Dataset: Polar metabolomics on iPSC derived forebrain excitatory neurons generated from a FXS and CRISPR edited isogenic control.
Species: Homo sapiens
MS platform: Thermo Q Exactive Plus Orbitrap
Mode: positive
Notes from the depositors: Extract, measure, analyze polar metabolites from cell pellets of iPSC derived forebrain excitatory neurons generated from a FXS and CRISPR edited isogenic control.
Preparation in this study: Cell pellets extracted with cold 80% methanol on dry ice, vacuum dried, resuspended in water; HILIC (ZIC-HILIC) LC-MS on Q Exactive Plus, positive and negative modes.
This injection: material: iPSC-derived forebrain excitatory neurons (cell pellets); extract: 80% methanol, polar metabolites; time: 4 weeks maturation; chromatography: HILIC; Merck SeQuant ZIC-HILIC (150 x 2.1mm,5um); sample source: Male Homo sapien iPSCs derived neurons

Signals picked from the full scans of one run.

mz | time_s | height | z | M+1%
158.040 | 39 | 4.2e4 | - | -
126.074 | 39 | 4.0e4 | - | -
136.051 | 39 | 4.0e4 | - | -
217.105 | 39 | 3.6e4 | - | -
183.124 | 39 | 3.6e4 | - | -
194.137 | 39 | 3.5e4 | - | -
132.089 | 41 | 3.6e4 | - | -
146.071 | 41 | 3.4e4 | - | -
178.131 | 41 | 2.8e4 | - | -
154.061 | 42 | 5.5e4 | - | -
198.124 | 42 | 4.0e4 | - | -
159.100 | 42 | 3.8e4 | - | -
177.033 | 42 | 3.8e4 | - | -
141.983 | 42 | 3.6e4 | - | -
182.190 | 42 | 3.3e4 | - | -
128.144 | 42 | 3.1e4 | - | -
335.158 | 42 | 3.0e4 | - | -
217.154 | 44 | 2.8e4 | - | -
145.097 | 45 | 1.6e5 | - | -
156.981 | 45 | 4.8e4 | - | -
199.108 | 45 | 3.9e4 | - | -
236.035 | 45 | 3.6e4 | - | -
254.175 | 45 | 3.5e4 | - | -
208.108 | 45 | 3.1e4 | - | -
118.082 | 47 | 6.8e4 | - | -
221.074 | 47 | 3.6e4 | - | -
119.061 | 47 | 3.5e4 | - | -
215.158 | 47 | 3.4e4 | - | -
88.051 | 48 | 3.4e4 | - | -
211.144 | 50 | 3.3e4 | - | -
164.071 | 50 | 3.2e4 | - | -
252.025 | 51 | 4.1e4 | - | -
192.113 | 52 | 3.8e4 | - | -
206.093 | 52 | 3.7e4 | - | -
146.071 | 52 | 3.4e4 | - | -
134.096 | 52 | 3.4e4 | - | -
159.157 | 52 | 3.2e4 | - | -
231.077 | 54 | 4.5e4 | - | -
116.090 | 54 | 4.5e4 | - | -
246.134 | 54 | 3.1e4 | - | -
146.137 | 54 | 3.1e4 | - | -
118.082 | 55 | 8.1e4 | - | -
177.033 | 55 | 4.6e4 | - | -
114.103 | 55 | 3.5e4 | - | -
113.035 | 55 | 3.3e4 | - | -
179.081 | 55 | 3.3e4 | - | -
169.142 | 55 | 3.0e4 | - | -
134.071 | 57 | 2.6e5 | - | -
141.102 | 57 | 1.7e5 | - | -
143.118 | 57 | 1.4e5 | - | -
130.098 | 57 | 9.3e4 | - | -
118.083 | 57 | 7.1e4 | - | -
132.166 | 57 | 5.2e4 | - | -
169.068 | 57 | 4.7e4 | - | -
165.066 | 57 | 4.1e4 | - | -
174.055 | 57 | 3.9e4 | - | -
157.988 | 57 | 3.6e4 | - | -
200.093 | 57 | 3.3e4 | - | -
175.123 | 57 | 2.8e4 | - | -
184.133 | 57 | 2.7e4 | - | -
208.170 | 58 | 2.9e4 | - | -
118.092 | 60 | 3.3e4 | - | -
84.064 | 60 | 3.3e4 | - | -
297.220 | 63 | 5.7e4 | - | -
179.118 | 63 | 4.4e4 | - | -
212.105 | 63 | 4.3e4 | - | -
206.067 | 63 | 3.5e4 | - | -
200.128 | 63 | 3.4e4 | - | -
156.138 | 63 | 2.9e4 | - | -
123.081 | 63 | 2.8e4 | - | -
182.129 | 64 | 3.6e4 | - | -
130.164 | 66 | 8.0e4 | - | -
129.139 | 66 | 4.1e4 | - | -
112.059 | 66 | 4.0e4 | - | -
178.131 | 66 | 3.6e4 | - | -
209.201 | 67 | 4.0e4 | - | -
232.169 | 67 | 3.8e4 | - | -
158.986 | 67 | 3.6e4 | - | -
212.105 | 68 | 3.9e4 | - | -
178.035 | 68 | 3.7e4 | - | -
105.074 | 68 | 3.3e4 | - | -
214.144 | 70 | 1.2e5 | - | -
114.075 | 70 | 4.3e4 | - | -
184.133 | 70 | 4.0e4 | - | -
207.113 | 70 | 3.5e4 | - | -
101.071 | 71 | 3.4e5 | - | -
118.089 | 71 | 2.2e5 | - | -
146.118 | 71 | 1.5e5 | - | -
118.082 | 71 | 8.7e4 | - | -
118.123 | 71 | 3.8e4 | - | -
95.086 | 71 | 3.3e4 | - | -
126.128 | 71 | 3.2e4 | - | -
175.090 | 71 | 2.8e4 | - | -
108.056 | 74 | 7.5e4 | - | -
144.138 | 74 | 4.7e4 | - | -
296.051 | 74 | 4.2e4 | - | -
168.946 | 74 | 3.2e4 | - | -
188.129 | 74 | 3.2e4 | - | -
156.138 | 74 | 2.9e4 | - | -
161.128 | 74 | 2.8e4 | - | -
128.082 | 76 | 2.2e5 | - | -
148.087 | 76 | 2.2e5 | - | -
150.103 | 76 | 1.8e5 | - | -
164.082 | 76 | 1.3e5 | - | -
157.170 | 76 | 5.4e4 | - | -
129.055 | 76 | 5.2e4 | - | -
112.040 | 76 | 4.2e4 | - | -
178.061 | 76 | 4.2e4 | - | -
118.092 | 76 | 4.0e4 | - | -
74.095 | 76 | 3.8e4 | - | -
135.055 | 76 | 3.8e4 | - | -
132.089 | 76 | 3.7e4 | - | -
164.118 | 76 | 3.3e4 | - | -
203.093 | 76 | 3.3e4 | - | -
109.040 | 76 | 3.3e4 | - | -
208.144 | 76 | 3.2e4 | - | -
127.098 | 79 | 5.8e4 | - | -
251.054 | 79 | 5.0e4 | - | -
207.124 | 79 | 4.9e4 | - | -
144.077 | 79 | 4.6e4 | - | -
170.129 | 79 | 4.5e4 | - | -
83.086 | 79 | 3.4e4 | - | -
179.081 | 79 | 2.9e4 | - | -
279.101 | 79 | 2.8e4 | - | -
126.103 | 80 | 1.7e5 | - | -
257.149 | 80 | 4.8e4 | - | -
164.107 | 80 | 4.5e4 | - | -
162.066 | 80 | 4.0e4 | - | -
171.076 | 80 | 4.0e4 | - | -
211.144 | 80 | 3.2e4 | - | -
212.105 | 82 | 3.5e4 | - | -
141.051 | 83 | 3.7e4 | - | -
183.077 | 83 | 2.9e4 | - | -
234.918 | 84 | 4.7e4 | - | -
163.075 | 84 | 4.3e4 | - | -
222.149 | 84 | 3.9e4 | - | -
197.092 | 84 | 3.4e4 | - | -
206.117 | 84 | 2.7e4 | - | -
122.071 | 86 | 3.8e5 | - | -
168.076 | 86 | 1.0e5 | - | -
199.152 | 86 | 6.7e4 | - | -
210.079 | 86 | 4.7e4 | - | -
208.119 | 86 | 4.4e4 | - | -
114.103 | 86 | 4.0e4 | - | -
147.080 | 86 | 3.4e4 | - | -
296.116 | 86 | 3.1e4 | - | -
272.185 | 86 | 2.9e4 | - | -
221.074 | 87 | 4.2e4 | - | -
252.025 | 87 | 3.7e4 | - | -
142.061 | 87 | 3.6e4 | - | -
109.101 | 87 | 3.5e4 | - | -
181.133 | 87 | 3.5e4 | - | -
169.142 | 87 | 3.4e4 | - | -
141.139 | 87 | 3.1e4 | - | -
406.202 | 87 | 3.0e4 | - | -
210.124 | 87 | 2.9e4 | - | -
194.137 | 87 | 2.9e4 | - | -
173.071 | 87 | 2.6e4 | - | -
101.116 | 87 | 2.5e4 | - | -
128.107 | 89 | 1.2e5 | - | -
118.082 | 89 | 8.8e4 | - | -
124.039 | 89 | 4.8e4 | - | -
388.342 | 89 | 4.4e4 | - | -
183.124 | 89 | 4.3e4 | - | -
337.296 | 89 | 4.1e4 | - | -
164.118 | 89 | 4.0e4 | - | -
161.128 | 89 | 2.5e4 | - | -
191.085 | 90 | 3.9e4 | - | -
200.128 | 92 | 4.4e4 | - | -
178.114 | 92 | 4.1e4 | - | -
192.124 | 92 | 3.5e4 | - | -
164.128 | 92 | 3.3e4 | - | -
178.086 | 92 | 3.3e4 | - | -
157.988 | 93 | 4.0e4 | - | -
178.035 | 93 | 3.3e4 | - | -
199.108 | 93 | 3.2e4 | - | -
149.060 | 93 | 3.1e4 | - | -
212.105 | 95 | 4.1e4 | - | -
122.081 | 95 | 4.0e4 | - | -
120.066 | 95 | 2.5e4 | - | -
140.107 | 96 | 4.0e4 | - | -
126.066 | 98 | 3.0e5 | - | -
155.154 | 98 | 2.4e5 | - | -
114.066 | 98 | 2.1e5 | - | -
112.051 | 98 | 1.3e5 | - | -
208.181 | 98 | 5.9e4 | - | -
106.065 | 98 | 4.8e4 | - | -
84.064 | 98 | 3.8e4 | - | -
373.086 | 98 | 3.6e4 | - | -
179.118 | 98 | 3.5e4 | - | -
149.107 | 98 | 3.4e4 | - | -
220.061 | 98 | 3.3e4 | - | -
173.092 | 98 | 3.0e4 | - | -
177.139 | 99 | 4.6e4 | - | -
162.066 | 99 | 4.3e4 | - | -
159.100 | 99 | 3.8e4 | - | -
141.983 | 99 | 3.3e4 | - | -
210.124 | 99 | 3.3e4 | - | -
193.002 | 99 | 3.1e4 | - | -
215.139 | 99 | 2.9e4 | - | -
